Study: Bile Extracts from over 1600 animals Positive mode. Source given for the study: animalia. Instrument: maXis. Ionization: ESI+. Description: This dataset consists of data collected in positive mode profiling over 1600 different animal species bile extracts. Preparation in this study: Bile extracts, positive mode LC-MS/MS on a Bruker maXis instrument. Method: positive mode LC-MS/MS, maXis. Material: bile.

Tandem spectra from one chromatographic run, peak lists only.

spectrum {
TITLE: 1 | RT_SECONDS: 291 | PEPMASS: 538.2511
|Peak m/z|I|
|:-:|:-:|
|104.1049|51|
|109.1075|26|
|125.0008|27|
|148.0034|58|
|184.0714|224|
|197.0079|27|
|281.2474|45|
|282.2386|28|
|502.2093|89|
|503.2469|33|
|520.2423|193|
|521.2413|114|
|536.2269|39|
|538.2482|999|
}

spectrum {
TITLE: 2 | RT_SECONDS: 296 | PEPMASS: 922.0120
|Peak m/z|I|
|:-:|:-:|
|254.9651|24|
|301.1249|34|
|373.1973|25|
|423.2535|29|
|513.0599|26|
|544.2562|53|
|545.2941|27|
|545.9056|24|
|565.9801|33|
|677.9057|26|
|789.9749|35|
|922.0146|999|
}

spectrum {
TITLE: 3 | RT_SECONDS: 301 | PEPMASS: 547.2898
|Peak m/z|I|
|:-:|:-:|
|181.0220|53|
|184.0628|124|
|199.0217|999|
|200.0294|98|
|201.0092|59|
|215.1858|60|
|217.0313|60|
|372.2518|70|
|389.2548|52|
|488.2677|85|
|506.1620|49|
|506.2626|99|
|510.2380|74|
|544.2716|190|
}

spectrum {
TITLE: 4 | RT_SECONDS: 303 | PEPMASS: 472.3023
|Peak m/z|I|
|:-:|:-:|
|97.9898|23|
|170.9209|24|
|180.9608|23|
|184.0726|37|
|239.1400|22|
|338.1738|22|
|339.2382|25|
|354.7882|22|
|371.1652|24|
|391.1170|26|
|397.2715|35|
|454.2961|111|
|455.2907|80|
|472.3017|999|
}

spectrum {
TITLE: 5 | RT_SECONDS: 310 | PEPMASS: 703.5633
|Peak m/z|I|
|:-:|:-:|
|147.1130|29|
|176.0612|26|
|184.0248|49|
|184.0736|999|
|185.0494|26|
|185.0788|77|
|186.0847|37|
|572.9030|26|
|643.8744|49|
|644.0164|464|
|645.0117|115|
|646.0125|27|
|665.2998|26|
|703.5551|64|
}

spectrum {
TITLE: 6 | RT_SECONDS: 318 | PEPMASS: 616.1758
|Peak m/z|I|
|:-:|:-:|
|188.0712|58|
|249.1257|51|
|268.7741|54|
|393.9663|50|
|418.1169|52|
|498.1413|61|
|538.2512|61|
|554.2239|57|
|557.1639|786|
|558.1439|216|
|614.1816|125|
|616.1769|999|
}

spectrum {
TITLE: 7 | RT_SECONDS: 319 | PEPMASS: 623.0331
|Peak m/z|I|
|:-:|:-:|
|289.9451|91|
|331.9547|130|
|351.9577|107|
|393.9724|254|
|413.9737|131|
|415.9715|148|
|455.9872|240|
|457.9834|66|
|475.9919|231|
|477.9889|434|
|540.0068|999|
|541.0089|178|
|558.0161|354|
|623.0340|900|
}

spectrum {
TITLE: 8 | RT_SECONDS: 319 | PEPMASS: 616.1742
|Peak m/z|I|
|:-:|:-:|
|184.0721|38|
|217.0269|38|
|341.1311|37|
|498.1503|37|
|522.2606|64|
|524.2305|38|
|539.2645|37|
|540.2612|60|
|541.2685|51|
|557.1521|323|
|558.1763|212|
|614.1138|51|
|614.1758|72|
|616.1762|999|
}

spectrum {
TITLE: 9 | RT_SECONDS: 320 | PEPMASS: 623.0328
|Peak m/z|I|
|:-:|:-:|
|289.9436|92|
|331.9531|109|
|351.9624|85|
|393.9682|224|
|413.9795|158|
|415.9731|156|
|455.9901|170|
|457.9849|79|
|475.9908|292|
|477.9910|438|
|540.0071|999|
|541.0107|130|
|558.0147|339|
|623.0303|946|
}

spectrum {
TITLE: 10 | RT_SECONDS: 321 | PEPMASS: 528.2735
|Peak m/z|I|
|:-:|:-:|
|104.1045|44|
|107.0339|34|
|184.0691|72|
|239.0099|30|
|414.3058|41|
|526.2689|35|
|528.2736|999|
}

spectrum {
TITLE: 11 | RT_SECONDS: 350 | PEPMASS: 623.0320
|Peak m/z|I|
|:-:|:-:|
|331.9528|158|
|351.9612|92|
|391.9770|65|
|393.9689|276|
|413.9785|119|
|415.9746|133|
|455.9919|160|
|475.9956|208|
|477.9898|360|
|478.9765|85|
|540.0064|999|
|541.0093|106|
|558.0135|281|
|623.0325|851|
}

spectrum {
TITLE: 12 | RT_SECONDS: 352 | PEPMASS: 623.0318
|Peak m/z|I|
|:-:|:-:|
|331.9514|104|
|333.9468|65|
|351.9626|67|
|393.9723|233|
|413.9839|97|
|415.9748|161|
|455.9831|191|
|457.9875|75|
|475.9975|192|
|477.9870|433|
|540.0062|999|
|541.0093|155|
|558.0131|333|
|623.0344|995|
}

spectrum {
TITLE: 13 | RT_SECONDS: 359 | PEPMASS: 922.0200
|Peak m/z|I|
|:-:|:-:|
|184.0740|112|
|301.1446|42|
|306.9578|53|
|337.2742|45|
|459.2311|62|
|506.3992|42|
|548.2596|46|
|622.4758|53|
|639.4377|42|
|666.4865|43|
|677.9920|65|
|789.9689|43|
|804.5332|118|
|922.0138|999|
}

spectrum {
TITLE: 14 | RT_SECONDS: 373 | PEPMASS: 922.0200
|Peak m/z|I|
|:-:|:-:|
|137.1292|57|
|146.9800|187|
|147.0223|62|
|184.0775|209|
|377.1649|57|
|622.4896|157|
|644.0165|65|
|670.2409|61|
|726.5356|56|
|745.4898|97|
|804.5541|87|
|805.5621|102|
|901.6323|58|
|922.0084|999|
}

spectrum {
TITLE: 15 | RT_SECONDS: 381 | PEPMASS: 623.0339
|Peak m/z|I|
|:-:|:-:|
|184.0732|90|
|289.9431|99|
|331.9562|117|
|351.9565|127|
|393.9658|221|
|413.9742|197|
|415.9733|164|
|455.9892|246|
|475.9927|217|
|477.9896|411|
|540.0055|999|
|541.0074|120|
|558.0146|294|
|623.0324|975|
}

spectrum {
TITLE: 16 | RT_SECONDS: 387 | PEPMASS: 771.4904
|Peak m/z|I|
|:-:|:-:|
|184.0727|999|
|185.0767|80|
|771.4855|685|
}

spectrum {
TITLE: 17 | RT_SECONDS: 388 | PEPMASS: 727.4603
|Peak m/z|I|
|:-:|:-:|
|146.9804|22|
|184.0731|393|
|361.2806|21|
|542.4855|52|
|543.4938|20|
|544.5104|31|
|545.5133|12|
|666.4218|16|
|666.4650|30|
|667.4534|19|
|668.4950|24|
|669.4674|11|
|725.5532|16|
|727.4589|999|
}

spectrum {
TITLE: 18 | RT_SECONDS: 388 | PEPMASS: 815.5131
|Peak m/z|I|
|:-:|:-:|
|95.0819|20|
|146.9817|91|
|184.0171|32|
|184.0724|999|
|185.0615|27|
|185.0846|42|
|421.2352|55|
|502.3218|20|
|815.5142|897|
}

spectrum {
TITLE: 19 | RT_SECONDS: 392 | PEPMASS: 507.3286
|Peak m/z|I|
|:-:|:-:|
|104.0883|14|
|104.1071|85|
|125.0016|16|
|127.0326|19|
|155.0738|15|
|171.0644|15|
|181.0269|9|
|184.0732|121|
|216.0801|11|
|216.9874|9|
|243.1157|22|
|381.1812|20|
|421.2298|17|
|507.3259|999|
}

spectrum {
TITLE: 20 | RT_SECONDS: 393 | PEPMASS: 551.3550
|Peak m/z|I|
|:-:|:-:|
|125.0030|13|
|171.0670|30|
|184.0736|106|
|194.9939|15|
|199.0978|13|
|201.0513|11|
|216.9883|12|
|331.1845|14|
|337.2011|22|
|341.3019|12|
|443.2378|17|
|444.2451|12|
|461.2643|12|
|551.3545|999|
}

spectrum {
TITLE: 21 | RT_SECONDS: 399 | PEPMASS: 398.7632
|Peak m/z|I|
|:-:|:-:|
|124.9990|47|
|163.0160|145|
|184.0732|196|
|216.9775|57|
|311.1963|53|
|319.1918|226|
|321.2050|42|
|329.1990|48|
|331.2152|105|
|337.1040|48|
|337.2063|999|
|338.2076|153|
|339.2098|81|
|355.2098|146|
}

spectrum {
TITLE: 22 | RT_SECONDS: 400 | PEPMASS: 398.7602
|Peak m/z|I|
|:-:|:-:|
|124.9893|56|
|163.0149|254|
|184.0725|170|
|199.0754|52|
|216.9813|77|
|313.1972|76|
|319.1918|137|
|331.2180|114|
|335.1884|61|
|337.2048|999|
|338.2095|340|
|339.2050|56|
|355.2167|134|
|356.2169|61|
}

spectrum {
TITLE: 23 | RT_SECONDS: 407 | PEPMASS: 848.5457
|Peak m/z|I|
|:-:|:-:|
|146.9834|91|
|184.0728|124|
|502.3467|57|
|575.4959|108|
|597.4943|141|
|598.4809|86|
|721.4911|281|
|722.4786|157|
|723.4846|64|
|778.5146|67|
|780.5521|999|
|781.4453|121|
|781.5613|496|
|782.5480|162|
}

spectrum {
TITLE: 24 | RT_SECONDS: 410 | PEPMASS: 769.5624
|Peak m/z|I|
|:-:|:-:|
|146.9813|79|
|184.0732|999|
|185.0769|52|
|575.5082|21|
|597.4901|46|
|598.4861|28|
|721.4786|73|
|722.4827|26|
|758.5646|103|
|759.5699|43|
}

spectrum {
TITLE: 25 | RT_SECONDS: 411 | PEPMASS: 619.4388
|Peak m/z|I|
|:-:|:-:|
|309.9545|28|
|331.9506|58|
|351.9605|30|
|373.9682|30|
|393.9722|81|
|413.9688|38|
|415.9688|75|
|455.9866|68|
|475.9953|75|
|477.9890|122|
|540.0089|390|
|541.0051|40|
|558.0219|119|
|619.4370|999|
}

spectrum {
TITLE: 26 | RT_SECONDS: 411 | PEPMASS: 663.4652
|Peak m/z|I|
|:-:|:-:|
|104.1087|26|
|184.0707|48|
|329.0862|15|
|576.4965|26|
|663.4636|999|
}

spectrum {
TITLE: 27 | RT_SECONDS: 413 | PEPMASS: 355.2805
|Peak m/z|I|
|:-:|:-:|
|95.0840|12|
|96.0893|18|
|104.1052|19|
|107.0883|12|
|109.1029|29|
|125.0015|34|
|184.0750|240|
|185.0795|31|
|245.2248|29|
|246.2314|13|
|263.2286|19|
|264.2667|25|
|265.2581|14|
|355.2800|999|
}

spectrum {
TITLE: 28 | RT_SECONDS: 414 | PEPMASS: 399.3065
|Peak m/z|I|
|:-:|:-:|
|125.0020|14|
|163.0168|34|
|181.0229|17|
|184.0761|51|
|216.9778|14|
|217.1028|25|
|313.2069|19|
|319.1931|47|
|331.2162|28|
|337.2043|292|
|338.2039|59|
|339.2253|22|
|355.2223|39|
|399.3062|999|
}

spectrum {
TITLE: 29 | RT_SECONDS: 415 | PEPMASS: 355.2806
|Peak m/z|I|
|:-:|:-:|
|107.0845|14|
|117.0356|21|
|119.0841|15|
|123.1178|23|
|125.0023|38|
|127.0054|16|
|133.0858|26|
|137.0568|14|
|184.0714|324|
|185.0796|26|
|263.2299|28|
|264.2685|32|
|303.1732|18|
|355.2791|999|
}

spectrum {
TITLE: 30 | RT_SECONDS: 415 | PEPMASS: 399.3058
|Peak m/z|I|
|:-:|:-:|
|125.0008|43|
|163.0199|47|
|181.0276|26|
|184.0742|58|
|216.9817|19|
|313.2067|31|
|319.1847|70|
|331.1736|23|
|331.2121|38|
|337.2025|480|
|338.2038|96|
|339.2056|29|
|355.2027|31|
|399.3060|999|
}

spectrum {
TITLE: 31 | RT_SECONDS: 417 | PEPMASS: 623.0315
|Peak m/z|I|
|:-:|:-:|
|204.9748|96|
|289.9452|125|
|331.9518|170|
|351.9611|127|
|393.9688|236|
|413.9710|230|
|415.9685|240|
|455.9908|225|
|475.9893|359|
|477.9912|455|
|540.0079|965|
|540.9973|154|
|558.0146|474|
|623.0295|999|
}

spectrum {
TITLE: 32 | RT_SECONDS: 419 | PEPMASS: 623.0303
|Peak m/z|I|
|:-:|:-:|
|331.9535|137|
|351.9648|114|
|393.9702|289|
|413.9713|169|
|415.9655|171|
|455.9780|130|
|457.9829|99|
|475.9940|288|
|477.9843|413|
|540.0043|999|
|541.0087|190|
|558.0100|412|
|559.0193|90|
|623.0339|932|
}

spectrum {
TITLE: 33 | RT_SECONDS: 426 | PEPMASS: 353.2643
|Peak m/z|I|
|:-:|:-:|
|119.0577|31|
|125.0019|35|
|150.9548|28|
|165.0957|32|
|184.0732|999|
|185.0687|36|
|264.2640|204|
|265.2484|52|
|265.2737|32|
}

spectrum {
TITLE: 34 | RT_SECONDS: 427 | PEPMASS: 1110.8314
|Peak m/z|I|
|:-:|:-:|
|146.9825|121|
|575.5084|25|
|597.4843|141|
|598.4872|55|
|721.4788|269|
|722.4806|116|
|723.4828|28|
|778.5380|20|
|780.5517|999|
|781.5529|464|
|782.5560|115|
|783.5647|20|
}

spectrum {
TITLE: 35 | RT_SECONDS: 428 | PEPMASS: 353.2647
|Peak m/z|I|
|:-:|:-:|
|105.0746|38|
|109.1070|50|
|125.0012|161|
|184.0350|46|
|184.0721|999|
|185.0760|78|
|186.0776|47|
|256.2719|53|
|264.2617|293|
|293.0714|41|
|331.2200|64|
}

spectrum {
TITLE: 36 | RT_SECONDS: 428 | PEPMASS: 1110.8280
|Peak m/z|I|
|:-:|:-:|
|146.9813|134|
|575.5016|39|
|576.5037|20|
|597.4820|155|
|598.4851|62|
|721.4778|280|
|722.4823|146|
|723.4760|20|
|778.5381|31|
|780.5503|999|
|781.5544|465|
|782.5610|117|
}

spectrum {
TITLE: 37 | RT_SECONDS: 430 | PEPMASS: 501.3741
|Peak m/z|I|
|:-:|:-:|
|184.0780|10|
|185.0900|9|
|189.0742|7|
|198.9646|9|
|201.1449|10|
|215.1741|9|
|223.1065|8|
|305.1506|16|
|365.1339|8|
|501.3746|999|
}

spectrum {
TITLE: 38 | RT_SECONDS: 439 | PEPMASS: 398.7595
|Peak m/z|I|
|:-:|:-:|
|124.9908|87|
|163.0174|76|
|184.0791|65|
|243.0966|37|
|319.1430|36|
|319.1941|172|
|320.1992|49|
|331.2150|47|
|332.2092|45|
|337.2035|999|
|338.2007|200|
|341.1912|41|
|355.2138|164|
|360.2090|43|
}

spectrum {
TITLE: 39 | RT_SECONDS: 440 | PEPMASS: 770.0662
|Peak m/z|I|
|:-:|:-:|
|146.9819|88|
|184.0731|999|
|185.0750|57|
|575.5012|23|
|597.4852|68|
|598.4853|39|
|721.4786|80|
|722.4846|34|
|758.5648|123|
|759.5731|69|
|760.5764|25|
}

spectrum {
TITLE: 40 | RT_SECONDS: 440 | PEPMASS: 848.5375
|Peak m/z|I|
|:-:|:-:|
|146.9812|901|
|184.0721|207|
|465.2174|59|
|478.3227|72|
|575.5027|229|
|576.5014|88|
|597.4836|718|
|598.4832|209|
|599.4712|60|
|721.4765|731|
|722.4634|236|
|780.5479|999|
|781.5499|376|
|782.5546|128|
}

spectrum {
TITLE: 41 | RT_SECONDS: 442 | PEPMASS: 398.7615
|Peak m/z|I|
|:-:|:-:|
|124.9995|98|
|163.0142|148|
|184.0742|95|
|199.0708|70|
|216.9775|55|
|313.2057|69|
|319.1952|168|
|331.2123|190|
|337.1030|38|
|337.2010|999|
|338.2027|153|
|339.2027|98|
|355.2108|246|
|360.2248|41|
}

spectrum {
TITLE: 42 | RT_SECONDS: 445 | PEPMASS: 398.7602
|Peak m/z|I|
|:-:|:-:|
|124.9985|66|
|163.0175|121|
|184.0701|81|
|199.0784|28|
|313.2027|54|
|319.1943|84|
|331.2168|123|
|337.1501|61|
|337.2028|999|
|338.2090|162|
|339.2302|37|
|340.2005|27|
|355.2159|147|
|356.2112|37|
}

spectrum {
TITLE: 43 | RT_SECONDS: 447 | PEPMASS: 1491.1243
|Peak m/z|I|
|:-:|:-:|
|184.0740|999|
|185.0727|49|
|721.4810|37|
|732.5525|372|
|733.5568|200|
|734.5585|42|
|758.4753|60|
|758.5681|364|
|759.5635|205|
|760.5726|54|
|780.5516|155|
|781.5647|65|
|1488.1415|44|
|1491.1227|195|
}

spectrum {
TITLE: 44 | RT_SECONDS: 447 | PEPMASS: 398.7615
|Peak m/z|I|
|:-:|:-:|
|163.0155|174|
|164.0191|47|
|181.0272|60|
|184.0714|158|
|311.2955|42|
|319.1528|69|
|319.1918|219|
|321.1941|39|
|331.2068|107|
|337.2020|999|
|338.1224|40|
|338.1964|191|
|339.2074|119|
|355.2185|168|
}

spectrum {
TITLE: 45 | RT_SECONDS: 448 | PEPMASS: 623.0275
|Peak m/z|I|
|:-:|:-:|
|125.9931|74|
|289.9419|157|
|331.9618|89|
|351.9521|105|
|393.9612|189|
|413.9756|164|
|415.9715|170|
|455.9906|163|
|475.9941|243|
|477.9894|402|
|540.0070|999|
|541.0128|113|
|558.0168|342|
|623.0339|859|
}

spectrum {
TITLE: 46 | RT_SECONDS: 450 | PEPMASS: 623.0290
|Peak m/z|I|
|:-:|:-:|
|204.9760|81|
|331.9527|156|
|351.9543|120|
|393.9645|181|
|413.9712|148|
|415.9744|129|
|455.9903|256|
|475.9937|266|
|477.9866|466|
|478.9808|93|
|540.0037|999|
|540.9843|114|
|558.0214|359|
|623.0299|977|
}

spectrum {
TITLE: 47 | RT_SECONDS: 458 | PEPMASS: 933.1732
|Peak m/z|I|
|:-:|:-:|
|146.9779|112|
|184.0630|74|
|478.3211|62|
|502.3320|98|
|575.5014|55|
|597.4636|89|
|598.4697|98|
|721.4790|199|
|722.4803|82|
|780.3637|73|
|780.5485|999|
|781.4966|198|
|781.5556|368|
|782.5429|144|
}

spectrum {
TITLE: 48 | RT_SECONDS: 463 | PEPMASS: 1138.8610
|Peak m/z|I|
|:-:|:-:|
|146.9815|79|
|184.0729|190|
|575.5000|27|
|597.4825|107|
|598.4838|57|
|721.4756|262|
|722.4793|115|
|723.4855|30|
|753.5961|22|
|758.5602|37|
|780.5511|999|
|781.5533|465|
|782.5613|112|
|783.5648|26|
}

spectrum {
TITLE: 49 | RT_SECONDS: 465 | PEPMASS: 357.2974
|Peak m/z|I|
|:-:|:-:|
|95.0814|60|
|124.9939|70|
|184.0730|999|
|203.1181|60|
|236.2525|93|
|264.2409|176|
|264.2696|793|
|284.3103|59|
|285.2944|58|
}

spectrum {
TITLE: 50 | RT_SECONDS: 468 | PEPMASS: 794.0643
|Peak m/z|I|
|:-:|:-:|
|146.9817|380|
|184.0731|999|
|185.0747|85|
|597.4809|241|
|598.4938|77|
|623.4948|178|
|624.4903|105|
|721.4671|198|
|722.4843|88|
|747.4933|171|
|748.4972|129|
|780.5520|535|
|781.5594|265|
|782.5564|77|
}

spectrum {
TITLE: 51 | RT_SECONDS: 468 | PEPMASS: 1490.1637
|Peak m/z|I|
|:-:|:-:|
|184.0739|999|
|185.0721|42|
|731.6031|211|
|732.5586|105|
|732.6074|140|
|733.5519|44|
|733.6060|47|
|758.5716|313|
|759.5691|157|
|760.5575|52|
|780.5518|51|
|941.6312|39|
|942.6285|24|
|1490.1772|149|
}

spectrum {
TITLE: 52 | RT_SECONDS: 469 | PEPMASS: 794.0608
|Peak m/z|I|
|:-:|:-:|
|146.9815|489|
|184.0722|999|
|597.4821|217|
|598.4849|127|
|623.4954|221|
|624.5076|89|
|721.3961|85|
|721.4727|295|
|722.4713|101|
|747.4918|229|
|748.4942|105|
|780.5525|679|
|781.5489|345|
|782.5547|116|
}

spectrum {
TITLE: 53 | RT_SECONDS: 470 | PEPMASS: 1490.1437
|Peak m/z|I|
|:-:|:-:|
|184.0736|999|
|185.0775|68|
|731.6099|182|
|732.5616|119|
|733.5686|53|
|734.5796|24|
|758.4446|21|
|758.5618|300|
|759.4637|32|
|759.5692|156|
|760.5745|61|
|780.5469|36|
|781.5540|35|
|941.6253|38|
}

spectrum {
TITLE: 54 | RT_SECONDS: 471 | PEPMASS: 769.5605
|Peak m/z|I|
|:-:|:-:|
|146.9813|94|
|184.0728|999|
|185.0768|51|
|575.5022|33|
|597.4841|92|
|598.4830|35|
|721.4756|120|
|722.4819|43|
|758.5670|135|
|759.5681|71|
|760.5739|20|
}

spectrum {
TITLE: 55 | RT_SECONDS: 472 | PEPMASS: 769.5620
|Peak m/z|I|
|:-:|:-:|
|146.9815|78|
|184.0732|999|
|185.0769|62|
|575.5017|33|
|597.4832|77|
|598.4834|31|
|721.4758|102|
|722.4809|46|
|753.5803|20|
|758.5679|128|
|759.5707|66|
}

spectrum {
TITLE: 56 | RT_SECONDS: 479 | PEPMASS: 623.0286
|Peak m/z|I|
|:-:|:-:|
|290.9224|124|
|331.9530|142|
|333.9451|93|
|351.9643|151|
|373.9656|100|
|393.9747|266|
|413.9611|178|
|455.9909|173|
|475.9967|122|
|477.9877|562|
|540.0080|999|
|541.0118|150|
|558.0166|349|
|623.0368|771|
}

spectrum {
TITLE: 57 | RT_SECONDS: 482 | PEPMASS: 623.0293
|Peak m/z|I|
|:-:|:-:|
|331.9522|141|
|351.9526|109|
|393.9627|238|
|413.9758|111|
|415.9674|192|
|455.9868|217|
|457.9888|99|
|475.9811|192|
|477.9899|524|
|540.0118|999|
|541.0047|164|
|558.0123|297|
|559.0327|119|
|623.0299|940|
}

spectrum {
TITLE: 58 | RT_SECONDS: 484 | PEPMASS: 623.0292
|Peak m/z|I|
|:-:|:-:|
|289.9463|124|
|331.9528|109|
|351.9604|97|
|393.9718|306|
|413.9302|130|
|413.9721|210|
|415.9643|103|
|455.9829|241|
|475.9929|194|
|477.9889|382|
|478.9771|91|
|540.0078|999|
|558.0169|361|
|623.0338|941|
}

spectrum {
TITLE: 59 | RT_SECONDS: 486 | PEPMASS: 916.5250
|Peak m/z|I|
|:-:|:-:|
|146.9816|584|
|184.0790|185|
|324.9902|102|
|575.5103|139|
|597.4791|295|
|598.4816|274|
|721.4650|300|
|722.3561|100|
|722.4469|160|
|722.4905|151|
|780.5479|999|
|781.4821|105|
|781.5600|361|
|782.5637|94|
}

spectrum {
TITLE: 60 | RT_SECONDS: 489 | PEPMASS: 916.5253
|Peak m/z|I|
|:-:|:-:|
|146.9820|534|
|324.9964|151|
|575.4952|136|
|576.4970|74|
|597.4763|339|
|598.4654|142|
|721.3131|78|
|721.4152|112|
|721.4824|539|
|722.4863|190|
|780.4368|147|
|780.5533|999|
|781.5549|447|
|807.5498|77|
}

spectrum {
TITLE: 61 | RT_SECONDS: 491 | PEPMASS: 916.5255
|Peak m/z|I|
|:-:|:-:|
|146.9809|395|
|184.0719|162|
|575.4853|124|
|576.5139|118|
|597.4711|501|
|598.4739|198|
|721.4780|363|
|722.4326|92|
|722.4788|137|
|780.4490|120|
|780.5529|999|
|781.5592|527|
|782.5331|101|
|783.5306|115|
}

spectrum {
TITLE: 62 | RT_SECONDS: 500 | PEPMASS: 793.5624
|Peak m/z|I|
|:-:|:-:|
|146.9820|478|
|184.0735|999|
|597.4868|200|
|623.4925|196|
|624.5010|113|
|721.4788|239|
|722.4803|109|
|731.4992|80|
|747.4928|266|
|748.4968|105|
|780.5510|597|
|781.5522|248|
|784.5758|81|
|790.5679|97|
}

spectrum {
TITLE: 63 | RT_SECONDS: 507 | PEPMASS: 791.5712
|Peak m/z|I|
|:-:|:-:|
|146.9824|941|
|184.0735|999|
|185.0796|113|
|585.5208|107|
|597.4788|170|
|607.5027|131|
|611.4960|194|
|623.5040|215|
|649.5199|104|
|731.4991|394|
|732.5050|138|
|735.4916|121|
|747.4882|160|
|780.5559|208|
}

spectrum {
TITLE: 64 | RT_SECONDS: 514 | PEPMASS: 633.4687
|Peak m/z|I|
|:-:|:-:|
|125.0995|57|
|158.9766|50|
|166.9168|53|
|184.0802|93|
|208.1387|55|
|252.2561|55|
|259.1316|64|
|264.2707|372|
|282.2743|73|
|503.3085|55|
|507.3160|72|
|631.4115|55|
|631.4491|50|
|633.4645|999|
}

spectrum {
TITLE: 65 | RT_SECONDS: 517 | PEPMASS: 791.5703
|Peak m/z|I|
|:-:|:-:|
|146.9815|580|
|184.0732|999|
|185.0780|71|
|585.5258|64|
|589.5226|114|
|597.4906|54|
|607.5042|117|
|611.4977|234|
|612.5073|85|
|623.5000|50|
|731.4967|315|
|732.5015|132|
|735.4921|140|
|736.5010|61|
}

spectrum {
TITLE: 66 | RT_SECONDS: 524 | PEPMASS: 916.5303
|Peak m/z|I|
|:-:|:-:|
|146.9832|683|
|184.0734|122|
|597.4780|276|
|598.5054|127|
|721.3780|114|
|721.4890|345|
|722.4764|288|
|723.4623|122|
|780.5524|999|
|781.5434|230|
|782.5530|204|
|783.5600|114|
|788.5256|162|
|794.5574|135|
}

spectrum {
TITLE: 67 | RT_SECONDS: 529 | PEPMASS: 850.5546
|Peak m/z|I|
|:-:|:-:|
|146.9814|894|
|164.9919|118|
|577.5173|233|
|597.4845|129|
|599.5001|653|
|600.5092|230|
|721.4641|89|
|723.4949|565|
|724.4967|188|
|780.5572|221|
|781.5604|105|
|782.5665|999|
|783.5663|426|
|784.5770|161|
}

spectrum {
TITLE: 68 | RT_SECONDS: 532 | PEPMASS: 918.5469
|Peak m/z|I|
|:-:|:-:|
|146.9816|728|
|164.9961|93|
|577.5200|155|
|599.5001|330|
|600.5052|127|
|723.3918|78|
|723.4942|469|
|724.4937|205|
|780.4943|88|
|780.5505|113|
|781.5385|77|
|782.5710|999|
|783.5670|488|
|784.5753|124|
}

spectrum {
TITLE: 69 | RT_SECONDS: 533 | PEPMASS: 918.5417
|Peak m/z|I|
|:-:|:-:|
|146.9824|562|
|577.5184|155|
|578.5098|81|
|599.5027|306|
|600.5023|153|
|721.4764|77|
|723.4985|535|
|724.4954|202|
|780.5443|107|
|781.5421|93|
|782.4259|80|
|782.5704|999|
|783.5697|433|
|784.5733|166|
}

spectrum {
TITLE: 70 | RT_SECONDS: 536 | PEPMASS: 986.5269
|Peak m/z|I|
|:-:|:-:|
|146.9803|299|
|184.0745|72|
|577.5096|107|
|599.4999|207|
|600.4937|71|
|721.4700|56|
|723.4507|176|
|723.4962|395|
|724.4922|176|
|780.5551|103|
|782.5668|999|
|783.5643|414|
|784.5561|127|
|850.5507|40|
}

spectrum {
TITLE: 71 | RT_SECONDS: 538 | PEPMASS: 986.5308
|Peak m/z|I|
|:-:|:-:|
|146.9811|294|
|577.5074|160|
|599.4937|183|
|600.4991|101|
|721.4822|118|
|722.4893|58|
|723.4941|474|
|724.4977|171|
|780.5411|176|
|781.5524|95|
|782.4547|120|
|782.5655|999|
|783.5680|448|
|784.5696|168|
}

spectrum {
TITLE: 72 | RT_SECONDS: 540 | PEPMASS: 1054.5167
|Peak m/z|I|
|:-:|:-:|
|146.9813|222|
|598.4872|64|
|599.5021|129|
|723.4836|215|
|724.5098|93|
|725.4901|81|
|780.5443|130|
|781.5439|92|
|782.4414|62|
|782.5682|999|
|783.5386|269|
|783.5823|339|
|784.5562|92|
|850.5606|77|
}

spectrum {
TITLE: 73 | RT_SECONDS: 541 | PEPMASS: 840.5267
|Peak m/z|I|
|:-:|:-:|
|146.9813|932|
|184.0760|534|
|577.5011|205|
|599.5023|441|
|600.4924|235|
|601.4972|107|
|654.6202|121|
|723.4971|759|
|724.5019|168|
|780.5517|131|
|782.5673|999|
|783.5240|191|
|783.5755|486|
|784.5805|129|
}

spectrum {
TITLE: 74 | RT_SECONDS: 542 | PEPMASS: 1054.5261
|Peak m/z|I|
|:-:|:-:|
|146.9803|303|
|184.0789|68|
|577.5236|70|
|599.4782|112|
|723.4399|83|
|723.4978|231|
|724.4980|125|
|780.5502|136|
|781.5660|63|
|782.4661|102|
|782.5721|999|
|783.5734|490|
|784.5739|135|
|850.5118|61|
}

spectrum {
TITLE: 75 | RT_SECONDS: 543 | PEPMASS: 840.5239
|Peak m/z|I|
|:-:|:-:|
|146.9827|999|
|184.0713|344|
|577.4605|119|
|577.5223|262|
|578.5176|100|
|599.4954|567|
|600.4959|193|
|723.4849|330|
|724.4855|167|
|780.5217|87|
|780.5762|68|
|782.5698|906|
|783.5712|276|
|784.5768|133|
}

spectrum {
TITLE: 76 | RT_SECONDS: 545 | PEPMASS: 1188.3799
|Peak m/z|I|
|:-:|:-:|
|146.9870|62|
|723.4481|56|
|723.5017|107|
|780.5391|136|
|782.5676|999|
|783.4646|74|
|783.5712|564|
|784.5248|71|
|784.5831|124|
|806.5474|51|
|808.5723|102|
|832.5733|206|
|833.5906|79|
|850.5376|107|
}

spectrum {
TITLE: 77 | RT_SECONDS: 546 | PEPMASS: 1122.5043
|Peak m/z|I|
|:-:|:-:|
|146.9838|154|
|184.0750|161|
|600.4979|64|
|721.4720|65|
|723.4955|272|
|724.4953|121|
|780.5492|106|
|782.5664|999|
|783.4609|64|
|783.5629|494|
|784.5562|130|
|850.5007|71|
|850.5489|151|
|852.5640|82|
}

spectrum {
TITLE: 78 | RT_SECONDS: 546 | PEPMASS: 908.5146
|Peak m/z|I|
|:-:|:-:|
|146.9821|489|
|147.9892|101|
|184.0750|119|
|305.9850|80|
|577.5214|117|
|599.4991|397|
|600.5079|112|
|723.4465|262|
|723.4938|284|
|724.4700|231|
|780.5429|124|
|782.5606|999|
|783.5660|524|
|784.5272|86|
}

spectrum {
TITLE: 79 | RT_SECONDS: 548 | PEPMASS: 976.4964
|Peak m/z|I|
|:-:|:-:|
|146.9825|531|
|184.0777|90|
|577.5333|131|
|599.4968|294|
|723.4929|333|
|724.4830|124|
|725.5060|78|
|780.5295|140|
|781.5587|70|
|782.5681|999|
|783.4766|97|
|783.5673|414|
|784.5633|97|
|840.4756|83|
}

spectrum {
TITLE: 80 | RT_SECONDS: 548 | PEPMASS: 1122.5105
|Peak m/z|I|
|:-:|:-:|
|146.9830|137|
|184.0712|126|
|599.4860|71|
|723.4372|88|
|723.4879|103|
|724.4886|83|
|780.5690|115|
|781.5685|117|
|782.3878|82|
|782.5667|999|
|783.5743|351|
|784.5676|139|
|832.5822|77|
|850.5749|101|
}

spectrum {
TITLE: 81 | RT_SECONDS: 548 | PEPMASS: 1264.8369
|Peak m/z|I|
|:-:|:-:|
|723.4747|82|
|724.4845|70|
|780.5170|94|
|780.5589|115|
|781.5645|137|
|782.5693|999|
|783.5673|457|
|784.5577|162|
|785.5400|62|
|808.5876|77|
|850.3969|68|
|850.5565|174|
|851.5329|128|
|852.4942|64|
}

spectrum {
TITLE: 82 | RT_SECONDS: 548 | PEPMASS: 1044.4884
|Peak m/z|I|
|:-:|:-:|
|146.9792|171|
|184.0710|104|
|599.4988|98|
|600.5195|91|
|601.5096|56|
|723.4987|212|
|724.4946|122|
|780.5453|113|
|782.5677|999|
|783.5705|402|
|784.5743|120|
|809.5888|62|
|825.5624|60|
|840.5275|69|
}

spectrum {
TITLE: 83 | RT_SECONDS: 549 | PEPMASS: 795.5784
|Peak m/z|I|
|:-:|:-:|
|146.9819|755|
|184.0737|999|
|599.4928|126|
|611.5034|258|
|612.5096|121|
|723.4903|104|
|733.5074|137|
|735.4936|345|
|736.4945|117|
|782.5684|332|
|783.5662|171|
|792.5959|96|
|793.6024|105|
|795.5704|318|
}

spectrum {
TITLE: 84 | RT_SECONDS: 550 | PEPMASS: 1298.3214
|Peak m/z|I|
|:-:|:-:|
|599.5070|72|
|697.4558|56|
|723.4382|92|
|723.4916|188|
|724.4850|121|
|756.5511|102|
|780.5406|184|
|781.5566|76|
|782.5674|999|
|783.5726|514|
|784.5796|287|
|808.5911|71|
|850.4411|58|
|850.5403|68|
}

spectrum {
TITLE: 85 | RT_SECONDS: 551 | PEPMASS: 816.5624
|Peak m/z|I|
|:-:|:-:|
|146.9839|141|
|184.0725|999|
|299.0616|67|
|421.2401|242|
|577.5278|63|
|599.5044|58|
|723.4991|116|
|724.5043|78|
|756.5616|124|
|757.5100|117|
|758.5161|64|
|782.5680|566|
|783.5606|223|
|784.5620|69|
}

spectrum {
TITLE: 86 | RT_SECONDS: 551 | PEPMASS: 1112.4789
|Peak m/z|I|
|:-:|:-:|
|184.0772|102|
|185.0717|62|
|577.5297|78|
|599.5170|100|
|723.4940|160|
|754.5867|50|
|780.5216|78|
|781.5575|65|
|782.5703|999|
|783.5740|364|
|784.5322|127|
|784.5811|132|
|850.5496|52|
|976.5238|50|
}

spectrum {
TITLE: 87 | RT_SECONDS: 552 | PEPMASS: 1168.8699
|Peak m/z|I|
|:-:|:-:|
|184.0737|340|
|723.4811|122|
|760.5903|109|
|780.5445|112|
|782.4536|94|
|782.5673|999|
|783.4303|71|
|783.5545|529|
|784.5737|181|
|785.5516|102|
|794.5851|85|
|806.5566|87|
|808.5705|184|
|850.5554|111|
}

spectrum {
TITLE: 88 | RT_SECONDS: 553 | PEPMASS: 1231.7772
|Peak m/z|I|
|:-:|:-:|
|146.9821|181|
|577.5197|82|
|599.4811|96|
|723.4864|229|
|724.4887|79|
|780.5521|123|
|782.4700|206|
|782.5690|999|
|783.5713|409|
|784.5697|172|
|1118.6350|82|
|1157.7167|89|
|1158.6974|166|
|1159.6837|73|
}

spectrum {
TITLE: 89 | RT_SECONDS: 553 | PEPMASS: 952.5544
|Peak m/z|I|
|:-:|:-:|
|184.0640|86|
|723.4525|75|
|723.5019|115|
|724.5054|127|
|756.5389|82|
|780.5397|61|
|782.4768|203|
|782.5674|999|
|783.4382|59|
|783.5783|337|
|784.5792|117|
|808.5706|54|
|850.5686|82|
|851.5393|82|
}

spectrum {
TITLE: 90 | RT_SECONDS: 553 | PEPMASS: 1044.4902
|Peak m/z|I|
|:-:|:-:|
|146.9824|247|
|577.5162|76|
|723.4888|299|
|724.5120|105|
|756.5459|93|
|780.5002|89|
|780.5649|162|
|781.5552|69|
|782.4784|116|
|782.5701|999|
|783.5219|155|
|783.5729|423|
|784.5928|112|
|808.5644|97|
}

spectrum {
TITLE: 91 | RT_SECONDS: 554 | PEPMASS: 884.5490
|Peak m/z|I|
|:-:|:-:|
|146.9742|77|
|184.0758|93|
|305.9820|112|
|723.4859|210|
|756.5573|81|
|780.5211|87|
|780.5526|115|
|781.5328|73|
|782.5675|999|
|783.5653|487|
|784.4965|106|
|784.5657|79|
|850.5606|83|
|882.4952|154|
}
